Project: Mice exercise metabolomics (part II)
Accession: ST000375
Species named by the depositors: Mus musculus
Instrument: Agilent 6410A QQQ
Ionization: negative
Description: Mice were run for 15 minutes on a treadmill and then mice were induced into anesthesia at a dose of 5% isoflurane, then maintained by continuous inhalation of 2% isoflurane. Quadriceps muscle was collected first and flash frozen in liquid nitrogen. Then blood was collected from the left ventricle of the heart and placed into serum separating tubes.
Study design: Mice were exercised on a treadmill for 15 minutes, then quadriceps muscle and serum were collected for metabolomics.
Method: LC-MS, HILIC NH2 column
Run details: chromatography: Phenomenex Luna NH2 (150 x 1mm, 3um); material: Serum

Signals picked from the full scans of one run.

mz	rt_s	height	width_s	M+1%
198.971	108	1.2e3	11	-
127.080	108	1.1e3	29	-
487.287	108	1.1e3	9	-
503.288	108	1.1e3	10	-
117.061	109	2.4e3	13	-
136.942	109	2.2e3	25	-
173.086	109	1.9e3	9	-
127.045	109	1.9e3	13	-
192.075	109	1.6e3	13	-
217.110	109	1.4e3	10	-
245.113	109	1.3e3	9	-
494.304	109	1.2e3	14	-
387.211	109	1.1e3	8	-
228.936	109	1.1e3	28	-
259.125	110	3.1e3	10	-
204.920	110	2.1e3	14	-
187.104	110	2.0e3	16	-
173.050	110	1.8e3	6	-
257.105	110	1.7e3	9	-
143.076	110	1.6e3	22	-
602.350	110	1.5e3	10	-
128.041	110	1.4e3	22	-
131.076	110	1.4e3	8	-
317.160	110	1.4e3	6	-
531.294	110	1.1e3	18	-
188.944	111	3.5e3	29	-
122.971	111	2.8e3	30	-
447.274	111	2.3e3	25	44
449.290	111	1.9e3	14	-
254.965	111	1.8e3	18	-
138.950	111	1.7e3	12	-
162.970	111	1.1e3	12	-
774.540	112	2.8e3	14	-
410.330	112	2.7e3	15	-
886.562	112	1.4e3	25	61
368.318	112	1.4e3	19	-
719.466	112	1.3e3	19	-
165.046	112	1.3e3	13	-
747.518	113	3.2e3	16	50
946.581	113	2.7e3	14	67
815.556	113	2.1e3	6	-
786.516	113	1.9e3	14	-
874.581	113	1.7e3	4	-
742.537	113	1.4e3	5	-
427.356	113	1.3e3	5	-
541.352	113	1.2e3	16	-
433.299	114	2.7e3	9	-
803.563	114	2.4e3	6	-
900.554	114	1.9e3	17	62
581.369	115	2.1e3	20	-
822.586	115	1.9e3	7	-
435.287	116	3.3e3	15	35
433.293	116	2.4e3	14	-
459.318	116	1.4e3	12	-
912.578	116	1.0e3	15	-
761.582	117	3.8e3	14	-
746.513	117	3.6e3	13	-
876.582	117	3.4e3	12	52
435.292	117	3.2e3	6	36
772.533	117	2.1e3	13	-
775.581	117	2.1e3	7	-
693.601	117	1.3e3	12	-
671.487	117	1.3e3	13	-
279.238	118	3.7e3	9	-
778.563	118	3.6e3	13	48
562.523	118	3.5e3	13	49
309.226	118	3.4e3	15	33
704.583	118	3.3e3	11	-
873.696	118	2.6e3	9	-
830.592	118	2.5e3	13	63
685.522	118	2.2e3	9	52
649.628	118	1.4e3	13	-
800.553	118	1.4e3	11	-
742.546	118	1.4e3	11	62
364.360	118	1.4e3	12	-
713.544	118	1.3e3	9	68
613.517	118	1.2e3	10	-
285.223	118	1.1e3	9	-
277.129	118	1.0e3	19	-
681.579	119	3.8e3	12	65
279.235	119	3.4e3	13	-
536.508	119	3.0e3	13	46
776.561	119	2.9e3	15	55
639.537	119	2.2e3	9	58
744.553	119	1.8e3	12	-
665.536	119	1.6e3	10	-
711.536	119	1.6e3	11	-
634.615	119	1.5e3	14	-
215.093	119	1.5e3	9	-
637.512	119	1.4e3	10	-
771.521	119	1.4e3	12	-
445.352	119	1.1e3	7	-
689.541	119	1.1e3	8	-
550.525	119	1.1e3	12	-
578.553	119	1.1e3	10	-
409.240	119	1.0e3	9	-
798.647	120	3.3e3	10	54
694.636	120	3.2e3	11	40
723.520	120	3.0e3	14	46
327.234	120	2.7e3	17	-
872.681	120	2.7e3	9	-
729.569	120	2.6e3	9	-
705.578	120	2.5e3	10	-
812.546	120	2.2e3	15	52
795.590	120	2.2e3	6	-
529.464	120	2.1e3	12	-
352.326	120	2.1e3	16	-
463.304	120	2.1e3	11	-
773.538	120	1.9e3	5	-
808.655	120	1.9e3	10	65
692.621	120	1.9e3	14	-
697.500	120	1.8e3	14	60
673.498	120	1.8e3	12	-
599.497	120	1.5e3	16	-
751.459	120	1.5e3	5	-
644.600	120	1.4e3	14	-
770.608	120	1.4e3	9	-
428.340	120	1.4e3	31	-
758.570	120	1.4e3	16	-
329.250	120	1.1e3	4	-
721.487	120	1.0e3	17	-
695.479	120	1.0e3	11	-
232.923	120	1.0e3	18	-
350.310	121	2.8e3	22	35
648.629	121	2.8e3	12	-
649.530	121	2.6e3	12	-
437.290	121	2.5e3	23	29
334.315	121	2.3e3	13	-
834.571	121	2.2e3	16	-
638.567	121	1.8e3	13	-
656.550	121	1.7e3	7	-
308.300	121	1.7e3	10	-
620.598	121	1.6e3	10	61
812.662	121	1.6e3	6	50
215.055	121	1.4e3	20	-
719.469	121	1.4e3	5	-
684.565	121	1.3e3	10	-
168.967	121	1.2e3	9	-
222.101	121	1.1e3	27	-
186.976	122	2.4e3	21	-
413.293	122	2.4e3	12	-
810.681	122	2.0e3	11	72
449.284	122	1.3e3	6	-
253.039	122	1.3e3	12	-
239.067	123	2.1e3	7	-
176.932	123	1.3e3	36	-
602.514	124	2.5e3	18	37
156.956	124	2.4e3	23	-
223.033	124	1.9e3	13	-
134.975	124	1.5e3	24	-
173.959	124	1.5e3	25	-
163.066	124	1.5e3	9	-
194.944	125	2.7e3	52	-
265.116	125	1.2e3	15	-
98.955	126	1.7e3	35	-
123.012	127	1.3e3	26	-
171.105	128	1.4e3	11	-
265.113	128	1.1e3	8	-
165.076	129	1.6e3	12	-
210.915	130	1.2e3	13	-
313.081	133	2.2e3	24	-
461.282	134	2.7e3	8	-
415.302	134	2.0e3	9	-
247.064	134	1.2e3	6	-
165.044	136	2.5e3	29	-
165.073	136	1.7e3	6	-
205.110	136	1.4e3	12	-
297.049	136	1.1e3	20	-
209.070	136	1.1e3	17	-
239.065	137	3.6e3	23	-
187.099	137	1.2e3	30	-
223.030	138	2.8e3	25	-
352.318	138	1.1e3	10	-
509.276	138	1.0e3	9	-
186.974	139	2.2e3	11	-
523.277	139	1.3e3	8	-
1040.039	140	2.9e3	199	-
215.087	140	2.1e3	8	-
415.298	140	1.8e3	7	-
227.088	140	1.4e3	10	-
199.170	141	1.6e3	31	-
313.163	141	1.6e3	11	-
141.050	141	1.0e3	9	-
389.285	142	2.9e3	9	-
165.078	142	1.8e3	8	-
205.107	142	1.1e3	8	-
177.086	142	1.0e3	8	-
299.145	143	2.9e3	10	-
285.177	143	2.0e3	13	-
137.061	143	1.8e3	14	-
259.129	143	1.8e3	13	-
57.036	143	1.7e3	15	-
222.097	143	1.2e3	17	-
515.287	143	1.1e3	9	-
61.989	143	1.1e3	13	-
331.155	144	3.7e3	12	-
115.077	144	3.6e3	25	-
982.994	144	3.3e3	35	29
415.224	144	2.6e3	18	-
401.215	144	2.5e3	10	-
